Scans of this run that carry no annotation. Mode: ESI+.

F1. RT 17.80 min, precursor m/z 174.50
91.0536;12
107.0486;18
117.0621;17
130.0645;14
133.0630;15
135.0433;31
143.1126;12
149.0216;40
152.1388;14
153.0818;12
158.1519;100
162.1131;25
163.0401;13
170.0953;16

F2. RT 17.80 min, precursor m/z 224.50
91.0530;17
123.0774;17
149.0212;92
159.0607;30
165.0525;24
177.0511;17
179.1412;100
193.1568;22
205.1574;68
206.1558;19
207.1616;20
219.1744;24
220.1813;25
222.1136;31

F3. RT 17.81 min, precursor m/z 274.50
57.0703;4
121.0291;5
149.0238;100
150.0278;11
201.0483;6
203.1070;3
205.0887;6
221.1187;5
249.1859;3
253.2182;5
256.3008;11
257.3046;3
270.3174;19
271.3232;4

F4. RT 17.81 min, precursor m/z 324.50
89.0614;2
91.0548;4
112.8962;2
119.0856;10
147.0809;100
148.0840;14
209.1165;2
212.2381;2
215.0260;2
237.1091;2
291.2476;2
304.3014;15
305.3116;2
317.1198;2

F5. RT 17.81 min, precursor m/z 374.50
107.0701;18
147.0804;100
148.0828;31
149.0237;42
275.2574;34
313.2169;19
335.2818;20
341.2554;17
351.1859;15
354.2833;17
355.2159;17
359.3266;18
371.1095;21
371.2566;39

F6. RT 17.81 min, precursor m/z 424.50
59.0598;43
85.0275;100
147.0776;62
389.2728;35
393.2975;32
401.3113;51
402.3237;35
403.1509;38
406.2864;32
407.1972;39
409.2171;36
409.3183;31
414.2061;66
419.3150;45

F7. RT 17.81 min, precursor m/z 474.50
86.0961;5
104.1062;29
105.1104;3
125.0001;7
166.0629;3
184.0723;100
185.0762;13
258.1106;4
313.2754;10
314.2757;3
341.0146;4
419.2551;3
429.0932;3
445.1214;4

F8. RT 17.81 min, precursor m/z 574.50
162.9572;6
184.0751;6
339.2898;5
496.3418;7
501.2406;29
502.2379;12
525.2415;7
560.3129;100
561.3156;39
562.3130;18
563.3151;9
568.3347;11
570.3539;26
571.3556;10

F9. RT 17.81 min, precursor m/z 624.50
221.0872;18
355.0706;52
356.0689;18
534.2948;68
560.3139;30
608.3151;25
609.3294;21
610.1855;100
611.1885;62
612.1859;49
615.4365;22
616.1785;69
617.1800;25
618.4174;23

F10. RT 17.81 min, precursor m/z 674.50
147.0806;34
184.0744;35
355.0713;24
429.0865;38
534.2996;100
536.2882;29
584.3130;26
616.1724;91
655.4085;23
657.3819;34
661.4028;23
665.3827;48
666.3744;25
669.3469;23

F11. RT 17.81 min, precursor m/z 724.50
184.0750;78
371.1211;29
387.0927;69
388.0959;27
534.2977;100
560.3154;47
584.3094;32
701.5608;50
708.3665;26
709.4241;61
710.4402;31
711.3613;33
713.2361;38
714.3459;32

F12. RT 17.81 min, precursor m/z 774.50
184.0737;47
534.2891;7
560.3250;4
737.4427;4
752.4500;4
753.4574;6
757.5453;4
758.5701;100
759.5752;49
760.2229;5
760.5805;30
761.5906;9
768.5840;4
770.5099;6

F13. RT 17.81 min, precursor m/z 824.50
184.0735;61
501.2296;20
534.2921;100
535.2999;29
560.3123;38
561.3099;24
806.5698;20
808.5917;39
809.5820;34
810.5933;36
812.5414;19
820.5211;36
821.5325;27
822.5382;39

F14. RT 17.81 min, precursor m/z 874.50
496.3356;21
518.3160;20
534.2913;100
535.2903;24
544.3224;16
545.3335;17
560.3052;47
561.3058;13
676.3728;13
855.4991;13
861.4910;19
870.6013;15
872.4340;12
872.5330;18

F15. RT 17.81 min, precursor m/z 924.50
431.1259;13
518.3199;13
534.2870;100
535.2852;19
560.3054;38
634.3884;11
692.3728;14
696.3643;10
907.2517;11
908.2515;11
910.4305;18
913.5095;10
914.3985;11
914.5097;11

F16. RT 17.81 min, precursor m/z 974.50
496.3391;22
518.3219;25
534.3000;100
535.3013;20
536.3018;23
544.3341;22
560.3219;28
561.3092;21
616.1843;45
617.1788;28
955.5267;30
958.1724;25
964.3031;64
965.3032;41

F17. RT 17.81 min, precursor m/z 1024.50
518.3148;16
534.2979;100
535.3034;23
536.3025;18
544.3392;13
560.3101;33
1003.5405;12
1007.6199;11
1012.5919;11
1013.6777;16
1016.5150;16
1017.6865;29
1018.6826;24
1018.9019;11

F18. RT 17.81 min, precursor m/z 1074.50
431.1364;12
518.3157;21
534.2921;100
535.2831;14
536.3002;15
544.3173;11
560.3080;38
919.9889;11
1054.5300;22
1055.6339;13
1056.6348;12
1057.4939;38
1058.6893;24
1061.5515;10

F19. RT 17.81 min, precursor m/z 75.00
51.0231;3
53.0004;17
53.0385;4
55.0530;2
58.0323;5
58.0663;7
59.0480;100
60.0475;12
60.0795;9
61.0296;17
69.0426;28
70.0651;9
72.0424;2
72.0807;4

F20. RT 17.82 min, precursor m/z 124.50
58.0642;81
59.0493;47
59.0707;26
65.0372;20
77.0370;20
78.0422;13
81.0679;18
91.0522;32
114.0888;13
115.0527;14
117.0633;14
118.0853;100
119.0840;34
121.0273;17

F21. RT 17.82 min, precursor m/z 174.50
77.0390;17
79.0542;31
91.0557;23
105.0716;23
107.0494;31
135.0439;43
149.0232;77
158.0979;28
158.1545;100
162.1080;27
163.0370;17
163.1194;18
170.1009;19
172.1665;18

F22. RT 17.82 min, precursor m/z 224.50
77.0373;14
91.0530;15
93.0674;17
123.0789;15
145.1019;14
149.0226;62
159.0642;17
165.0555;31
179.1430;100
180.1452;25
205.1587;52
214.0892;15
217.1061;15
220.1784;18

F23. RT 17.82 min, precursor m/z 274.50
57.0706;6
121.0284;5
149.0246;100
150.0271;13
165.0530;3
201.0460;3
205.0862;9
221.1199;6
253.2134;4
256.3020;12
259.2028;3
270.2789;3
270.3140;15
271.3232;4

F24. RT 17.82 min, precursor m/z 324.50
91.0530;3
112.8941;2
119.0853;10
147.0804;100
148.0838;18
152.0625;2
153.0695;2
212.2384;3
304.3008;20
305.2983;5
307.1912;3
309.2409;3
313.2211;2
317.1185;3

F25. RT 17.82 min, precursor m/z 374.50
107.0705;15
112.8952;14
147.0796;100
148.0841;18
149.0220;56
275.2582;43
297.2376;19
313.2117;12
335.2855;24
349.1370;13
355.1073;14
355.2128;15
371.1209;21
371.2556;23

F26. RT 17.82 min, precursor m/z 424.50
85.0280;39
147.0791;23
185.1163;100
186.1199;18
203.1263;18
297.2375;20
315.2517;36
389.2685;12
395.2749;13
401.3030;14
403.1483;16
408.2775;12
414.1951;12
415.1441;13

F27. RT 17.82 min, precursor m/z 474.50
86.0968;5
104.1078;28
125.0002;6
166.0636;3
184.0739;100
185.0766;17
186.0770;3
258.1112;4
313.2731;9
341.0197;5
437.3242;3
445.1230;4
455.3355;3
463.2658;3

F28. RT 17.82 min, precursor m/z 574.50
162.9527;7
184.0724;8
496.3481;6
501.2360;27
502.2401;9
525.2393;8
560.3124;100
561.3158;36
562.3141;20
563.3289;10
568.3369;9
569.3244;8
570.3545;31
571.3523;14

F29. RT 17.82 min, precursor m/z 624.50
355.0732;48
356.0724;18
534.2917;59
535.3030;20
560.3094;22
608.3146;23
610.1877;100
611.1882;67
612.1878;33
613.1824;17
615.4485;17
616.1750;71
617.1742;39
619.4677;18

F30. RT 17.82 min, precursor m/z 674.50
147.0800;25
184.0703;34
429.0855;27
534.2996;100
535.2986;28
560.3130;27
616.1824;48
617.1712;35
651.3556;30
657.3530;36
665.3860;36
666.3890;27
667.3927;30
671.3735;39

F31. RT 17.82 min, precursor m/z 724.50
184.0740;100
371.1137;30
387.0938;33
534.2968;89
535.2970;28
560.3108;38
701.5630;48
702.5568;33
703.3755;39
707.3560;24
709.4165;55
710.4227;27
714.4426;25
721.3406;25

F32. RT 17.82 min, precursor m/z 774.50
184.0739;52
534.2918;8
737.4541;6
753.4350;4
754.4912;4
758.2314;4
758.5745;100
759.5754;55
760.2225;5
760.5810;34
761.5900;10
766.5900;5
768.5822;4
770.5143;4

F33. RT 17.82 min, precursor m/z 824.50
184.0726;39
518.3122;25
534.2910;100
536.2908;22
560.3076;29
805.5333;42
806.5532;27
807.5646;27
808.5939;49
810.5988;47
811.6584;30
820.5266;55
821.5394;38
822.5281;47

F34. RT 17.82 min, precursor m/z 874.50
518.3195;19
534.2917;100
535.2819;17
544.3411;26
560.3160;38
678.4232;15
851.4639;27
854.4846;17
856.9091;16
858.5319;20
868.5157;18
869.4430;18
869.6057;16
874.4933;21

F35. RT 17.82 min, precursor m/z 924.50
496.3420;15
534.2924;100
535.2951;34
536.2976;25
560.3093;51
692.3818;24
696.3485;20
870.2388;15
908.4175;15
910.4583;22
913.3829;17
914.5097;24
919.4750;15
922.4835;15

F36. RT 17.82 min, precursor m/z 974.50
518.3163;24
534.2953;100
535.3055;39
536.3047;23
544.3538;23
560.3101;40
616.1703;30
617.1707;22
956.6009;17
959.3757;24
960.1990;27
962.1839;18
964.3100;52
971.6059;17

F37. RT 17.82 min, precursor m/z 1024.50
518.3192;25
519.3280;13
534.2961;100
535.2926;21
544.3330;14
560.3089;49
584.3031;16
1002.3597;14
1002.5900;21
1003.5554;15
1017.6879;27
1018.6913;18
1020.4771;13
1022.8243;13

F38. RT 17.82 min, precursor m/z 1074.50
518.3195;19
519.3256;18
534.2870;100
535.3013;38
536.2903;27
544.3446;13
560.3068;62
561.3116;20
1056.6367;14
1057.4771;25
1061.5890;23
1070.7172;22
1070.7831;23
1072.6370;19

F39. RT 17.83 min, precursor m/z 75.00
53.0016;11
53.0366;7
55.0565;4
56.0469;1
58.0639;2
59.0482;100
60.0497;8
60.0780;3
61.0277;10
63.0197;1
69.0439;16
71.0544;4
72.0774;3
73.0455;2

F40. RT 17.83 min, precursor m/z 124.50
58.0644;29
59.0481;24
59.0701;13
65.0374;12
72.0805;9
73.0646;13
77.0371;9
91.0532;15
114.0882;8
115.0548;8
116.0681;8
118.0855;100
119.0853;33
121.0289;11

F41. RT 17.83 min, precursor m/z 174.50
102.0897;16
105.0715;16
107.0523;24
121.0281;18
133.0672;16
135.0436;45
149.0248;47
150.0297;16
151.1037;16
155.0988;17
158.1546;100
162.1147;18
163.1238;21
170.0958;16

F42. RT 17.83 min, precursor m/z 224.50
123.0817;13
149.0247;46
159.0660;25
165.0580;20
175.1504;11
177.0556;12
179.1449;100
180.1495;15
193.1620;13
205.1597;41
207.1639;18
217.1057;16
220.1780;13
222.1148;16

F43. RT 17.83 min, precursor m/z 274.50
57.0696;3
95.0839;2
121.0283;4
149.0242;100
150.0275;11
201.0451;4
205.0874;6
221.1162;8
251.1976;4
253.2171;5
256.3017;11
257.2099;4
270.3138;20
271.3205;3

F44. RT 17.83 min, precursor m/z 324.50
91.0524;5
112.8928;4
119.0843;11
147.0796;100
148.0820;15
212.2344;4
291.2516;3
304.2967;25
305.2991;7
307.2377;3
309.1771;4
312.3259;5
313.2087;4
317.1135;6

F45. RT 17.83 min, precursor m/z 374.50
107.0718;21
112.8931;24
129.0522;17
147.0797;100
148.0824;39
149.0214;50
266.9955;15
275.2596;34
335.2845;18
355.2180;17
359.3301;15
363.2975;17
371.1120;20
371.2509;26

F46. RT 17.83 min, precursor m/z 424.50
59.0595;20
85.0284;100
147.0768;57
385.3043;22
389.2710;19
395.2932;19
401.3037;19
402.3304;20
403.1469;34
414.1946;46
415.1557;29
417.2573;18
419.3214;27
421.2519;19

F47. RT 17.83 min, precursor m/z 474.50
86.0973;6
104.1073;33
125.0003;6
184.0737;100
185.0763;12
258.1104;4
313.2736;11
339.2895;4
341.0208;5
437.3220;3
445.1232;5
447.3442;4
465.3420;3
472.3424;4

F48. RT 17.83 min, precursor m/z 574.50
162.9550;7
184.0725;7
501.2408;27
502.2409;9
525.2380;7
560.3137;100
561.3162;40
562.3088;19
563.3177;11
568.3409;7
569.3107;7
570.3564;32
571.3532;17
572.3384;7

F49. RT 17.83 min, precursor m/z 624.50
355.0716;68
356.0698;28
534.2947;60
560.3101;28
605.3448;27
608.3031;28
609.3149;32
610.1777;100
611.1873;70
612.1742;48
615.4451;28
616.1779;87
617.1780;29
621.3527;29

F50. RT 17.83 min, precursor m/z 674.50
147.0786;35
184.0731;65
429.0926;64
534.2936;100
616.1737;81
617.1783;70
652.4406;40
653.4387;59
655.3723;41
658.3504;38
663.4111;35
665.3845;74
667.3925;43
671.3246;58

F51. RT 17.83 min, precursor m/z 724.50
184.0750;100
387.0929;45
534.2977;93
560.3181;41
561.3137;25
669.1701;25
701.3765;39
701.5912;25
705.1273;22
708.4171;43
709.4221;61
710.3834;45
711.4573;26
713.2053;26

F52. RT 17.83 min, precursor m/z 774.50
184.0742;48
534.2963;7
738.4501;3
753.4553;5
758.2181;6
758.5717;100
759.2261;5
759.5766;52
760.2160;4
760.5807;30
761.5902;13
762.5828;3
766.5737;4
770.5034;3

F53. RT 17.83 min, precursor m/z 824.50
184.0742;47
518.3159;27
534.2973;100
535.2894;24
560.3060;31
758.5678;26
804.5903;21
806.5643;28
808.5814;52
810.5942;53
811.5989;42
820.5273;46
821.5465;24
822.5484;65

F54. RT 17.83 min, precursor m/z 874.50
518.3159;20
534.2968;100
544.3530;25
560.3144;49
561.3134;19
584.3090;22
855.5514;22
856.6069;23
857.6083;19
861.4389;23
867.4503;19
870.5059;19
871.5024;21
872.5676;20

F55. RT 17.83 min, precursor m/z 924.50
518.3195;19
534.2970;100
535.3022;25
536.2946;16
560.3107;21
561.3267;18
750.3435;16
907.2660;14
908.5052;15
910.4877;19
913.4958;14
914.5403;22
915.3827;16
922.0253;35

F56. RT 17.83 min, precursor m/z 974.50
518.3224;34
534.2943;100
535.2980;30
560.3137;35
561.3041;24
616.1774;60
617.1713;25
956.5479;21
959.5034;32
960.5977;27
963.5386;27
964.3088;53
964.5728;28
965.3033;43

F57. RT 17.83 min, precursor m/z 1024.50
518.3169;22
534.2965;100
535.3013;34
544.3461;20
560.3129;76
561.3097;20
1001.3718;22
1002.5825;15
1004.6731;21
1008.5205;21
1008.6758;15
1011.2104;15
1017.6854;29
1018.6904;35

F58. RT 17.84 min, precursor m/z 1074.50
518.3181;23
534.2917;100
535.3094;19
560.3072;24
561.3177;14
562.3096;12
1054.6351;19
1055.8518;14
1057.4918;21
1064.5404;14
1066.5367;13
1068.4594;14
1068.6636;16
1071.6572;16

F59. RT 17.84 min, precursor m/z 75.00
51.0236;2
53.0010;8
53.0381;7
58.0633;3
58.0699;2
59.0485;100
60.0423;5
60.0791;2
61.0323;10
65.0367;4
69.0431;15
70.0651;2
72.0448;2
72.0785;4

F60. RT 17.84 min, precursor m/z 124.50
58.0645;46
59.0486;44
59.0721;16
65.0376;17
72.0793;16
73.0646;16
77.0370;18
91.0527;28
108.0755;10
117.0727;11
118.0860;100
119.0864;35
120.0845;16
121.0290;21

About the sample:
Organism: Homo sapiens
Acquired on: TripleTOF 5600+
Run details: method: SWATH positive mode; material: serum; clinical group: NASH without carcinoma
Project: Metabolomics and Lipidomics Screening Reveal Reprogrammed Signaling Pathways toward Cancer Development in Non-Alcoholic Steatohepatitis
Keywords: NASH, HCC, Cancer, Metabolomics
